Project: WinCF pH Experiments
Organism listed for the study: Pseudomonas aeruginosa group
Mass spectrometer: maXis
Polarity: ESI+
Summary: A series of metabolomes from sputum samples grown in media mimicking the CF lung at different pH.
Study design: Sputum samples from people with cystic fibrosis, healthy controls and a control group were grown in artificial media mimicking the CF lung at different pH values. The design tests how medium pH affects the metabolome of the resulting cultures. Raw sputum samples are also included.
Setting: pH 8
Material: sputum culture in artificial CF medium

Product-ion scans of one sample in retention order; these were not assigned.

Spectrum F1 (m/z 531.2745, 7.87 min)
103.0516 8
107.0877 7
119.0859 100
120.0883 13
121.0626 8
133.0647 59
135.0835 8
149.0601 8
165.0718 8
169.0932 8
176.0254 8
177.1084 9
177.1533 9
181.0516 11
181.1094 8
184.0748 7
185.0741 9
199.1087 9
205.1252 8
253.0811 9
262.1177 7
263.1299 14
263.1980 9
276.2481 8
296.2081 8
319.1757 8
335.2257 9
336.2237 9

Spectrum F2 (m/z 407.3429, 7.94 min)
105.0660 6
109.1058 6
111.0914 5
120.0825 6
125.0015 8
125.1293 5
127.0377 8
153.0897 5
157.1000 6
171.1256 9
183.9347 6
184.0733 31
185.1309 7
195.0891 6
219.1038 5
236.0803 8
244.7253 6
250.1315 9
264.2653 20
265.2820 7
305.2222 5
322.3550 5
340.2195 6
364.3291 6
372.2294 5
392.3330 5
405.2938 6
407.3419 100

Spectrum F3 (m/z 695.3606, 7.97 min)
111.0558 10
166.0951 10
178.2134 10
184.0730 52
195.1443 14
209.1161 11
270.3189 11
280.1906 12
299.2542 10
313.3114 10
326.3110 9
340.0844 13
377.3594 11
393.0857 9
481.6534 10
523.4756 10
525.1802 11
551.4603 10
552.5206 11
581.2421 54
582.2419 27
583.2487 14
637.3052 100
637.4219 10
638.3127 21
639.1179 10
659.2914 15
660.3119 10

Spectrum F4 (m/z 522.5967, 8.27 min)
140.1504 8
141.1405 9
144.0674 14
155.0148 16
166.0872 10
173.0786 11
177.0924 9
184.0707 18
197.1277 12
209.0785 11
241.0385 12
244.2184 12
248.1859 10
263.1032 11
264.2718 8
266.2758 10
270.2708 10
322.2512 8
331.2086 10
385.2462 9
392.0295 8
411.1855 10
415.3558 9
479.2823 8
482.5300 9
520.5735 15
521.0807 11
522.5941 100

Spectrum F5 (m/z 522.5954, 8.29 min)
137.0589 13
142.0677 13
147.1206 13
161.1292 14
165.1125 13
180.9595 16
182.0628 12
184.0697 16
192.1298 11
194.1526 11
221.1059 11
232.1322 13
252.1220 12
262.1110 12
265.1546 12
279.2725 12
325.2232 15
339.2863 11
361.3487 18
384.1310 11
408.2440 15
409.3614 11
425.4020 11
429.3306 12
480.5035 19
481.5085 14
507.5655 13
522.5978 100

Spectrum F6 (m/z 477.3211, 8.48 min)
125.0557 52
130.0914 47
145.0998 71
146.9829 50
149.1479 47
153.0620 100
154.0575 45
155.1079 41
166.1178 44
166.9206 37
171.0620 70
172.0705 54
207.0282 32
221.1324 44
225.1320 61
253.0687 80
305.1731 58
313.9619 43
322.2330 38
334.3050 41
337.2737 65
345.1683 32
361.4089 37
365.1928 87
369.9694 46
376.3976 54
402.2260 49
475.3559 40

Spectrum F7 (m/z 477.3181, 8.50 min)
122.0663 56
124.9380 42
125.0589 83
145.1046 48
146.1073 44
152.1171 52
153.0568 79
164.0771 50
171.0674 41
173.0786 75
228.2339 44
235.1280 44
241.1681 40
253.0730 58
265.1772 50
289.1750 39
294.3155 48
308.2890 49
345.1648 77
356.3142 40
365.1933 100
366.1916 51
367.1924 46
372.1675 39
402.2231 54
417.1685 60
475.3345 95
475.5256 43

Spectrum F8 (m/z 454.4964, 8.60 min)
109.0660 12
124.9179 15
135.0120 14
145.0949 12
153.0543 22
171.0627 15
179.1774 13
181.0502 17
182.1163 14
183.0994 13
184.0771 18
187.1291 13
199.0662 13
199.2233 12
202.2206 22
208.0963 12
212.2518 12
226.2540 32
241.0906 12
254.2845 49
255.2911 12
257.0601 16
268.1503 12
280.2663 16
360.9591 14
436.4828 30
439.1596 13
454.4974 100

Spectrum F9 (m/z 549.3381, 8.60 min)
94.0425 19
95.0844 14
134.0686 13
151.0938 17
161.0598 14
165.0510 14
171.0654 17
179.0673 23
183.0678 14
185.0824 14
198.0550 13
202.1226 17
216.0421 20
225.0738 100
226.0795 18
264.2704 14
313.1627 16
318.2771 14
334.7047 13
411.3840 47
437.2148 19
439.3094 13
489.3132 26
490.3199 35
503.4308 13
505.3773 16
511.5694 13
549.3410 66

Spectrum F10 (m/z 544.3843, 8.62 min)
91.9569 18
95.0863 12
111.0848 10
135.0450 12
135.9973 13
139.0730 18
161.0573 11
165.0557 17
179.0678 19
183.0617 20
185.0787 24
189.0538 10
205.1474 13
207.0657 24
208.0682 11
222.1057 10
225.0746 100
226.0746 13
241.1059 11
243.0838 10
258.1341 18
263.1232 22
266.1436 10
281.1337 21
303.2830 13
341.2019 10
433.7980 10
482.5202 11

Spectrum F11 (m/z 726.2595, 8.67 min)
104.1225 9
184.0125 11
184.0735 29
185.0787 15
203.0673 10
286.3036 14
287.2715 9
324.1520 9
345.3234 11
364.1818 10
367.1994 9
402.3610 9
421.2300 9
446.4507 11
542.4867 21
543.4838 13
544.5533 11
577.5609 9
667.5629 10
668.4859 9
681.6681 10
683.2332 100
684.2332 56
685.2293 47
685.2905 17
686.2345 20
687.2333 15
723.6702 9

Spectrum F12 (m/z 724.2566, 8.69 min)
112.0885 6
126.0535 5
146.9830 4
167.0386 5
179.1028 5
184.0724 100
185.0748 20
186.0741 8
245.1850 6
247.2030 5
333.2841 4
348.1806 5
384.2200 5
414.2758 10
483.5266 5
486.3488 5
580.5339 5
666.4782 15
667.4973 5
683.0486 6
683.2279 58
683.3448 7
684.2328 39
685.2283 31
686.2286 11
689.9548 7
720.4379 7
724.2667 6

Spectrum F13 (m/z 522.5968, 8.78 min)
130.0622 11
137.8258 7
149.0208 8
162.1352 9
184.0695 8
245.2293 8
256.2613 8
265.2650 8
282.2806 9
283.2466 8
308.2964 8
313.2690 9
319.2787 8
370.6509 9
399.2894 9
445.5406 10
479.3915 8
480.5082 20
481.3608 8
482.2815 8
482.5345 7
484.5279 8
502.2552 7
507.1944 11
507.5616 9
519.3583 7
520.5837 7
522.5965 100

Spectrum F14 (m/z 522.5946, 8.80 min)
97.1069 8
135.0807 7
149.0214 8
156.0125 8
184.0756 15
222.1144 7
228.1901 7
237.1006 7
240.1282 7
250.1871 7
252.0771 11
254.2849 7
264.2802 13
265.2769 7
271.3199 10
272.2900 10
304.9085 11
309.2907 7
311.2936 7
323.3895 8
417.3055 7
474.3716 10
480.5135 8
499.5439 9
505.5330 7
506.5614 9
520.5836 11
522.5934 100

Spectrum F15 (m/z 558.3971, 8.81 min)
69.0278 13
110.0333 12
123.1202 14
134.0730 12
151.0724 25
152.0784 11
161.0620 12
162.1295 11
179.0694 72
180.0716 12
180.1390 12
181.1213 19
182.1294 15
197.0799 100
198.0815 24
207.1050 11
208.1269 28
218.1183 19
221.0787 17
226.0780 13
236.1264 55
237.1268 16
239.0889 15
254.1358 33
267.0833 13
448.2676 31
500.4818 11
501.3866 16

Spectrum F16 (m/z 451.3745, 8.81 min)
98.0592 40
105.0717 34
123.0915 36
124.0882 54
138.1405 38
153.0547 100
156.1753 42
159.1165 40
165.1274 38
168.1785 48
171.0079 38
173.1513 37
182.1141 40
189.0109 43
193.1258 38
226.2506 64
230.2516 35
240.2669 52
242.0202 42
252.2066 36
254.2783 81
258.2792 74
279.1521 39
282.3119 60
286.3138 41
294.3147 40
348.2879 36
436.4828 66

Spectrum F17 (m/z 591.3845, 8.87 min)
133.0759 16
138.0517 14
139.1141 12
182.0488 13
184.0737 26
191.0622 28
232.1406 14
244.1306 14
247.1151 18
252.2664 19
255.0683 14
256.0916 13
264.2658 13
284.2935 13
293.2026 12
312.2903 11
314.2711 12
357.2104 18
403.2616 12
417.2484 18
442.3597 14
461.2773 14
477.4503 15
479.2540 27
521.3920 15
529.3792 13
549.3868 14
591.3821 100

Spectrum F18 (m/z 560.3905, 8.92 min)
95.8747 15
135.0806 20
161.0605 35
163.0725 14
165.1221 14
170.0473 16
171.0571 15
179.0690 25
183.1366 19
197.0795 25
208.1417 17
236.1251 23
237.1257 17
252.1215 19
254.1366 18
272.1454 17
290.1754 14
307.7123 14
363.1695 14
363.2354 15
448.2660 32
500.3669 37
502.4978 16
551.8915 17
557.3781 15
558.4301 21
558.5856 30
560.3920 100

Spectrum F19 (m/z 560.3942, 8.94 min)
120.0131 14
122.0337 14
125.1251 13
163.1317 11
174.1136 12
179.0690 11
190.1237 11
197.0918 12
206.1204 13
217.1547 12
223.1686 12
224.1794 12
239.0902 14
254.1357 41
255.1414 19
256.1472 11
269.2332 16
291.2382 12
363.1620 11
368.2711 11
388.2440 20
403.2800 12
417.2590 13
448.2673 44
477.3923 12
500.3684 49
558.4898 11
560.3913 100

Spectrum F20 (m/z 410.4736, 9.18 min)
48.9804 10
104.1085 8
132.0979 8
137.1337 11
138.1341 8
145.1097 11
154.9474 7
158.8239 9
184.0757 22
234.9700 11
238.0484 9
241.2024 10
242.2904 7
263.2906 9
264.2726 9
275.2448 11
327.1445 8
347.1403 8
353.3679 10
362.3438 10
363.8665 10
380.1835 6
391.3495 23
394.3517 9
408.3492 7
408.3933 9
408.6545 8
410.4709 100

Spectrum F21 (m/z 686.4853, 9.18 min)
123.0656 17
160.1519 12
164.0799 12
166.1181 12
189.0910 12
223.0929 12
230.1411 14
233.0836 14
233.1240 14
251.0913 89
252.0968 41
266.1367 14
269.1015 100
270.1030 20
270.3169 12
277.2833 13
291.1429 17
293.0998 13
308.1496 28
309.1539 20
325.1643 45
326.1665 20
341.3040 17
348.3103 16
350.2956 13
381.2253 19
549.4913 42
683.4302 15

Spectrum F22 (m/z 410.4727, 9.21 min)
124.9983 9
125.1139 7
150.9453 7
151.1432 8
161.1237 9
163.0098 9
177.1641 8
184.0732 34
186.2253 8
214.2496 8
242.2781 8
242.2997 10
264.2637 9
265.2764 16
271.3147 7
272.0355 8
318.1256 5
331.2743 6
335.1824 9
341.3206 6
349.2919 12
356.4088 11
370.1501 11
390.3592 9
403.7069 6
408.3636 8
408.4537 9
410.4723 100

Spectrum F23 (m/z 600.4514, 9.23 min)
99.0425 5
122.0799 5
130.0716 4
137.1293 5
149.0248 5
151.0774 5
153.9965 4
161.0584 4
179.0695 17
180.0723 5
181.0751 6
197.0804 6
198.0815 5
203.0810 5
207.0646 14
208.0743 7
208.1288 5
221.0890 5
225.0763 100
226.0826 10
226.2349 5
261.2309 5
281.1353 11
299.1479 7
300.1506 6
343.1857 4
475.3405 5
597.5202 5

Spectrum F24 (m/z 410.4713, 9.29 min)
99.0481 8
125.0046 6
136.1111 7
139.0676 6
141.1452 4
149.1308 4
166.0640 6
171.1799 4
184.0704 12
185.0738 5
186.2185 7
205.1277 4
211.1963 3
211.8815 3
213.7519 4
214.2520 4
215.1754 4
240.2643 5
242.2899 4
258.1227 4
264.2700 7
292.2966 4
297.2932 3
330.1782 3
342.6689 5
394.4062 4
408.3669 4
410.4713 100

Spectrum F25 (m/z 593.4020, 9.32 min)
142.1270 14
149.0627 13
153.0624 15
167.0723 19
184.0734 23
185.0793 13
195.0653 14
213.0772 49
214.0763 26
215.0822 17
241.2298 14
252.2659 24
262.1058 19
264.2655 21
285.2739 18
309.1342 19
323.2939 17
340.3653 13
362.2580 16
407.9950 14
439.3851 14
479.2607 14
481.2918 20
531.3666 19
557.3285 20
591.3900 23
591.5804 16
593.4041 100

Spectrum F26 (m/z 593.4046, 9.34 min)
143.0361 12
169.0877 15
170.0662 16
184.0739 16
192.1360 11
213.0763 44
214.0787 19
229.1257 13
231.1401 11
262.1079 25
264.2718 18
269.1448 12
272.2942 14
276.1720 11
283.2230 15
287.1506 20
304.1567 12
318.1607 12
347.1251 12
419.2553 12
463.4143 12
479.2624 16
522.4476 11
531.3681 12
533.3790 20
537.3593 18
591.3898 34
593.4039 100

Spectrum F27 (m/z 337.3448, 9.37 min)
95.0835 86
96.0911 86
97.0620 94
97.1011 81
109.1019 78
122.1035 54
123.1160 60
130.1271 95
135.1156 87
142.1268 95
149.0216 71
149.0702 83
151.0743 83
154.0426 63
161.1643 38
172.9555 100
211.0055 40
219.8158 79
234.1108 51
238.1581 43
242.0917 75
242.2340 71
249.1415 78
262.1847 89
282.1296 43
296.1459 84
335.3014 40

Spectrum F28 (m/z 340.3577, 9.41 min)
88.0761 8
109.0414 12
113.0611 10
123.1295 11
137.1290 9
152.1418 7
159.0545 11
170.1519 7
182.8741 9
184.0749 12
196.2080 5
209.9794 8
217.1017 8
226.8568 6
240.1077 8
246.0956 7
253.2094 6
255.1267 12
264.2708 12
265.2651 5
271.3178 11
296.1518 10
329.0276 4
337.2818 5
338.3438 16
340.3564 100

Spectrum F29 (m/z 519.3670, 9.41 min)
109.0643 9
120.0979 9
121.0802 10
137.0801 8
153.1242 10
161.0664 10
166.0882 12
183.0542 9
191.1016 8
209.1190 10
249.0324 8
250.1440 18
270.3136 8
279.2098 8
286.3127 10
307.1980 10
331.1005 8
338.3340 8
347.2255 12
363.1956 9
407.2421 60
408.2462 9
463.3078 9
464.5451 9
474.3260 12
480.5146 22
482.5436 8
519.3633 100

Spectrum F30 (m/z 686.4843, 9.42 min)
119.0874 4
205.0940 7
206.0899 7
223.0941 7
233.0811 9
234.0871 5
251.0910 56
252.0966 13
263.1133 5
268.8253 4
269.1015 100
270.1101 6
271.0167 5
271.1124 6
307.1531 6
308.1476 29
309.1548 5
310.1544 8
312.1276 5
325.1664 17
326.1656 8
367.1767 8
381.2111 5
381.2342 6
549.4885 9
628.4536 5
644.0823 4
686.4855 9

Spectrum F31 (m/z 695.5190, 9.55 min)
117.0885 5
184.0748 11
203.9703 6
246.1455 4
248.1696 6
256.1268 11
302.1365 13
320.1490 100
321.1512 15
322.1504 6
326.4066 5
331.2006 7
338.1613 9
359.2029 7
376.2127 7
377.2068 8
394.2233 8
410.4833 5
448.5316 5
482.5219 5
506.3396 6
512.3541 5
551.5012 7
552.5053 6
552.5556 5
559.5210 5
679.5305 6
692.4504 5

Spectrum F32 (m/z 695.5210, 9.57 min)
144.1151 4
165.0512 3
168.0939 3
184.0721 4
199.1460 3
202.1268 3
246.1477 9
274.1401 11
286.3034 4
292.1538 6
302.1378 7
302.1872 5
303.1412 4
320.1485 100
321.1504 15
330.2470 4
338.1599 5
339.1665 5
376.2072 6
377.2122 8
377.2738 4
394.2196 8
395.2267 4
448.2843 3
511.5648 4
551.5111 4
691.6437 3
693.5967 4

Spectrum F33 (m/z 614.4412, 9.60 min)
119.0850 12
123.1319 9
133.0858 13
149.1314 9
181.0477 9
197.2342 9
217.8788 11
220.0997 9
221.0806 22
221.1213 9
235.1013 10
239.0906 16
241.0700 12
246.0116 9
251.0885 10
254.2750 10
257.0993 9
276.1395 9
281.1066 10
323.1468 10
377.2748 12
469.3265 12
502.3111 29
503.3074 9
557.3770 9
572.0060 9
612.4761 10
614.4401 100

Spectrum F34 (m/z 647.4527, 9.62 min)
117.0953 12
124.0808 15
139.1451 10
149.0559 9
166.1077 10
167.1418 10
252.2832 14
253.0674 10
254.0748 10
255.0760 11
262.2528 11
264.2696 54
265.2720 20
268.2680 11
275.1950 11
282.2816 14
289.1685 11
292.2234 9
311.2150 10
392.4233 9
474.4857 10
484.9566 11
494.5490 10
517.3350 10
535.3338 22
536.3298 10
545.5054 10
647.4507 100

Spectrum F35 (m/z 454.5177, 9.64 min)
92.1270 3
97.1074 3
101.0607 3
111.1204 3
120.0833 4
123.1259 4
144.1261 4
163.1561 4
186.1300 4
189.2181 3
198.2284 7
212.2642 4
226.2605 16
227.2642 5
230.2567 15
240.2812 4
254.2929 25
255.2999 4
258.2898 9
268.3093 5
272.2862 4
282.3263 6
331.1361 4
436.5093 8
437.5154 7
438.5073 4
452.4790 5
454.5184 100

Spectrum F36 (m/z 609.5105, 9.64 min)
121.0705 10
174.1320 13
177.1344 7
192.1531 7
202.1331 9
204.1465 100
205.1512 15
206.2144 6
220.1397 9
248.1423 19
249.1119 6
250.1535 11
266.1480 13
268.3164 6
270.3282 6
276.1343 80
276.1825 14
277.1384 27
282.3297 9
283.3288 6
285.2360 6
294.1407 13
350.2172 6
480.5321 6
496.5724 6
549.3566 10
606.7172 10
607.7248 7

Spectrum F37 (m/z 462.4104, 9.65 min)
124.0518 14
130.1063 16
131.0125 12
137.1394 13
140.0906 10
151.0810 10
162.0434 16
162.1421 15
163.1536 10
180.1473 12
184.0826 14
195.1845 14
285.2360 10
315.1428 13
322.3579 10
359.0522 10
391.3658 11
392.3417 11
416.3791 11
416.4116 9
420.3632 49
421.3221 10
421.3624 32
437.0864 16
448.4468 11
459.4416 15
460.4296 12
462.4128 100

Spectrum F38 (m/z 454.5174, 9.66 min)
107.0929 5
198.2313 5
199.2311 5
202.2227 4
208.0850 4
226.2015 4
226.2600 28
227.2634 5
229.2072 4
230.2553 12
233.1090 3
254.2943 30
255.2990 7
256.2652 4
258.2892 18
258.3257 3
270.3275 4
275.8760 3
282.3272 7
317.1532 4
317.1815 3
373.1729 3
436.4274 4
436.5076 19
437.4428 3
437.5046 10
448.2395 3
454.5164 100

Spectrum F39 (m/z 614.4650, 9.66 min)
134.0742 8
166.1042 12
193.0956 8
203.1368 8
207.1129 9
221.0901 13
237.1569 9
239.1057 11
249.0768 9
250.1729 11
251.2683 8
263.1366 9
267.0930 25
269.1163 8
278.1424 17
281.1074 9
295.1638 10
339.3097 8
350.3987 10
390.1939 11
397.3613 10
441.3764 8
479.9244 10
482.5529 23
502.3351 31
503.3448 16
612.9326 13
614.4664 100

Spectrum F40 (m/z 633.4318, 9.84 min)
107.0514 15
110.0731 18
121.1017 15
124.1193 15
125.0201 16
134.0594 16
149.0532 16
156.0847 15
195.0635 17
197.0792 26
198.0886 17
213.1273 15
223.0573 18
240.0534 17
241.0704 48
242.0736 22
254.2440 15
264.2756 18
297.1336 27
347.2541 15
353.2473 25
410.4731 18
495.4380 25
496.4483 23
521.3033 24
613.5219 19
630.1271 16
633.4315 100

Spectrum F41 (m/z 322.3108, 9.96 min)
53.9119 6
95.0866 4
97.0525 8
110.0580 7
112.0720 6
124.0754 7
125.0916 6
146.1316 5
152.1026 8
181.1069 6
187.1052 5
194.1502 6
204.1045 5
215.1117 9
226.1717 6
241.1932 6
256.0642 8
260.1648 5
261.1469 7
266.2827 4
278.2839 6
279.1733 6
279.2298 8
285.2274 6
286.3128 8
292.1137 7
294.3433 5
322.3096 100

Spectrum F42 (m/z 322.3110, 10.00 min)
73.0314 8
109.1014 13
130.1526 6
137.1077 7
151.1525 7
156.2040 9
157.1047 8
166.1203 5
185.1062 8
189.1140 7
191.1396 5
207.1769 4
235.0913 10
241.1061 8
264.1228 12
278.1505 10
279.1394 6
282.3101 6
292.2387 7
303.1310 8
320.1691 13
320.3196 5
322.3118 100

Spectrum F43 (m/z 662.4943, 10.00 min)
125.1313 43
128.0927 45
165.0868 44
254.0984 33
285.1394 38
286.3087 36
305.2180 33
309.1934 38
328.2412 39
335.2120 39
353.2811 39
381.2104 50
393.2225 35
419.3106 45
438.4977 34
444.4494 33
451.4839 40
464.3940 33
482.5310 55
496.5504 39
509.3894 39
510.5554 48
533.4542 33
658.7071 46
660.4531 35
660.5093 37
660.6443 100
662.4890 83

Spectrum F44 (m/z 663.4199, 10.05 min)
175.1554 12
195.1420 12
208.1360 10
222.1379 12
258.2863 13
269.1728 11
273.2123 11
279.1984 12
279.2682 12
280.2656 11
284.1091 11
327.1644 11
424.4867 10
454.5004 15
482.5295 13
510.5625 19
516.8898 14
521.4527 16
522.4636 13
523.6229 14
532.5350 12
549.6150 11
648.6577 11
660.6438 18
660.9367 11
661.4611 100
661.6367 13
663.4213 56

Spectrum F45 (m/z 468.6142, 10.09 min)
107.0686 97
123.1075 91
123.1472 68
126.1525 80
130.0313 100
132.1297 78
149.1610 78
175.1861 75
179.1287 84
179.2112 74
197.1313 68
203.1612 77
204.8052 68
228.2763 72
250.1414 71
254.1601 74
267.2882 80
287.2412 78
296.2961 87
316.2218 83
317.3896 77
335.3273 72
362.4142 91
394.4366 87
418.8078 81
423.2991 70
433.1188 75
433.4954 80

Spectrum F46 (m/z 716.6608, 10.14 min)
95.1047 14
96.0609 12
133.0192 13
133.1114 13
177.1924 12
182.1729 13
184.1131 15
221.1843 14
243.1789 13
252.1009 13
267.2327 12
273.2525 12
284.3220 15
308.2120 15
308.3486 12
319.2436 12
345.2442 19
353.2856 12
364.2429 14
487.4340 12
497.3723 24
498.3763 25
499.3966 12
575.6129 78
576.6223 75
577.6273 100
578.6352 16
684.8705 13

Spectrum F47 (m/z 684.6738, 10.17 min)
110.0925 22
113.1526 17
119.1057 18
166.1275 47
176.0647 16
180.1584 22
189.0908 16
207.1087 25
225.1202 100
225.1550 34
231.1092 17
243.1338 47
254.1257 18
264.1731 28
265.3032 26
270.3297 18
280.0615 16
283.2176 18
283.3497 19
332.3556 17
364.3387 18
409.3282 17
447.3741 17
447.5171 16
468.4305 22
594.6780 17
651.5994 19
682.7616 18

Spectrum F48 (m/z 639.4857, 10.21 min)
107.0891 8
109.1000 8
123.1146 6
133.0930 7
151.0758 12
177.0827 6
177.1206 6
179.0731 22
183.0684 6
197.0787 11
198.0871 6
200.0841 6
207.0626 20
225.0771 100
226.0811 20
227.0834 12
240.2380 7
243.0822 13
264.2777 7
268.1619 6
282.3135 7
283.2821 6
286.3120 11
337.1955 7
495.2343 6
564.4781 10
590.6172 7
637.3173 7

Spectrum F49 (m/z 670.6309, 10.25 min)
132.1263 5
173.1689 5
217.8227 5
239.1310 7
254.1943 5
266.1900 5
275.7981 5
294.1974 6
295.1974 5
304.2246 5
310.2670 6
367.3143 5
385.4142 15
389.3177 5
396.4895 5
458.4780 5
538.6963 7
549.1434 5
558.4778 8
559.4901 9
580.6993 5
613.3879 5
615.8818 5
629.4971 12
630.4952 8
667.7249 10
668.7248 8
670.6260 100

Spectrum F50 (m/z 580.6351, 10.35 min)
177.1675 15
254.2827 100
255.2255 14
255.2835 23
256.2648 35
263.1677 22
267.2920 14
280.7727 14
282.2780 21
282.3142 90
282.3423 23
283.3158 13
284.2957 58
335.3273 15
342.3858 14
464.3302 14
464.4987 15
465.3029 20
492.5508 31
493.5562 13
520.5833 29
521.5744 22
538.5930 19
539.6016 15
577.4377 34
577.5026 19
578.5275 33
578.6575 27

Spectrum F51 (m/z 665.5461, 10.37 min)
121.0645 6
150.0912 6
174.1291 4
202.1185 5
204.1376 33
205.1409 14
220.1305 4
249.1320 8
250.1431 7
251.1495 5
264.2680 13
266.1370 8
274.9546 4
276.1221 100
277.1255 32
278.1291 4
278.2076 4
280.2604 6
282.2832 5
294.1328 30
295.1346 5
510.5594 9
518.5615 4
530.4150 5
662.7512 19
663.4644 6
663.5999 4
663.7602 5
